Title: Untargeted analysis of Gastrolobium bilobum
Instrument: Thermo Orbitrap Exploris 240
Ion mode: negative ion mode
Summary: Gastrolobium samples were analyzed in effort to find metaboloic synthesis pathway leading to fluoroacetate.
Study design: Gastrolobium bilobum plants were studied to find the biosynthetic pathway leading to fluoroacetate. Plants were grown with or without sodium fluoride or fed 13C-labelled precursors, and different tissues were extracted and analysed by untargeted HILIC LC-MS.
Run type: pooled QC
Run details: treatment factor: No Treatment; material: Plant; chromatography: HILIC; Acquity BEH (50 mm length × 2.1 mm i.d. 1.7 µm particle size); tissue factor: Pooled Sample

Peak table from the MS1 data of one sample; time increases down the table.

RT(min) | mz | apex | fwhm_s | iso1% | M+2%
3.47 | 240.9288 | 3.5e4 | 13 | - | -
3.47 | 234.8722 | 3.4e4 | 9 | - | -
3.47 | 101.9809 | 5.8e4 | 12 | - | -
3.47 | 306.9192 | 7.1e4 | 14 | - | -
3.47 | 242.8729 | 2.9e4 | 9 | - | -
3.47 | 308.9161 | 2.8e4 | 15 | - | -
3.48 | 235.9536 | 4.7e4 | 11 | - | -
3.49 | 265.9507 | 7.5e4 | 14 | - | -
3.49 | 296.8903 | 3.3e4 | 5 | - | -
3.49 | 191.8551 | 4.0e4 | 9 | - | -
3.50 | 102.9568 | 1.6e5 | 21 | - | -
3.50 | 168.8362 | 4.4e4 | 8 | - | -
3.50 | 255.9218 | 3.8e4 | 7 | - | -
3.50 | 160.8927 | 3.2e4 | 7 | - | -
3.50 | 273.8912 | 3.2e4 | 4 | - | -
3.51 | 210.9692 | 3.1e4 | 12 | - | -
3.51 | 224.9995 | 2.9e4 | 1 | - | -
3.51 | 68.9957 | 8.5e4 | 13 | - | -
3.51 | 57.9757 | 7.2e4 | 9 | - | -
3.51 | 323.9094 | 5.6e4 | 8 | - | -
3.51 | 185.8656 | 3.2e4 | 6 | - | -
3.51 | 187.0976 | 2.9e4 | 9 | - | -
3.52 | 144.9234 | 4.3e5 | 2 | - | -
3.52 | 92.9279 | 5.7e4 | 7 | - | -
3.52 | 226.9963 | 4.1e4 | 17 | - | -
3.52 | 162.8934 | 3.2e4 | 11 | - | -
3.52 | 194.9058 | 1.2e5 | 10 | - | -
3.52 | 172.8306 | 4.4e4 | 7 | - | -
3.53 | 170.8333 | 7.9e4 | 7 | - | -
3.53 | 275.9974 | 3.4e4 | 6 | - | -
3.53 | 94.9250 | 3.0e4 | 15 | - | -
3.54 | 134.0472 | 3.9e4 | 5 | - | -
3.55 | 148.9702 | 3.9e4 | 21 | - | -
3.56 | 116.9285 | 3.7e5 | 4 | - | -
3.57 | 90.9845 | 3.1e4 | 11 | - | -
3.58 | 413.8810 | 3.1e4 | 2 | - | -
3.59 | 116.9285 | 4.3e5 | 2 | - | -
3.59 | 93.0079 | 2.8e5 | 1 | - | -
3.59 | 262.9117 | 4.6e4 | 8 | - | -
3.59 | 227.0603 | 3.8e4 | 2 | - | -
3.59 | 396.8915 | 3.5e4 | 18 | - | -
3.60 | 330.8991 | 3.0e4 | 5 | - | -
3.61 | 116.9285 | 4.6e5 | 3 | - | -
3.62 | 68.9958 | 8.7e4 | 8 | - | -
3.62 | 117.9287 | 7.1e4 | 6 | - | -
3.62 | 217.1193 | 2.8e4 | 4 | - | -
3.63 | 150.9345 | 2.8e4 | 5 | - | -
3.64 | 101.9337 | 2.2e5 | 6 | - | -
3.65 | 199.8903 | 4.6e4 | 9 | - | -
3.65 | 246.8949 | 3.6e4 | 3 | - | -
3.66 | 227.0557 | 5.0e4 | 3 | - | -
3.67 | 279.9019 | 2.8e4 | 9 | - | -
3.67 | 101.9337 | 2.5e5 | 7 | - | -
3.68 | 116.9285 | 4.0e5 | 1 | - | -
3.68 | 134.8946 | 1.8e5 | 8 | - | -
3.68 | 98.9392 | 1.1e5 | 9 | - | -
3.68 | 294.8312 | 3.6e4 | 7 | - | -
3.68 | 93.0079 | 3.1e5 | 1 | - | -
3.69 | 291.2000 | 3.1e4 | 7 | - | -
3.70 | 124.9840 | 3.4e4 | 10 | - | -
3.70 | 356.1716 | 3.2e4 | 8 | - | -
3.71 | 120.0316 | 3.0e4 | 3 | - | -
3.71 | 233.9360 | 5.2e4 | 10 | - | -
3.73 | 360.8811 | 3.0e4 | 3 | - | -
3.74 | 230.9014 | 3.4e4 | 10 | - | -
3.76 | 184.9843 | 3.3e4 | 20 | - | -
3.76 | 250.8873 | 3.2e4 | 14 | - | -
3.77 | 326.1877 | 3.4e4 | 11 | - | -
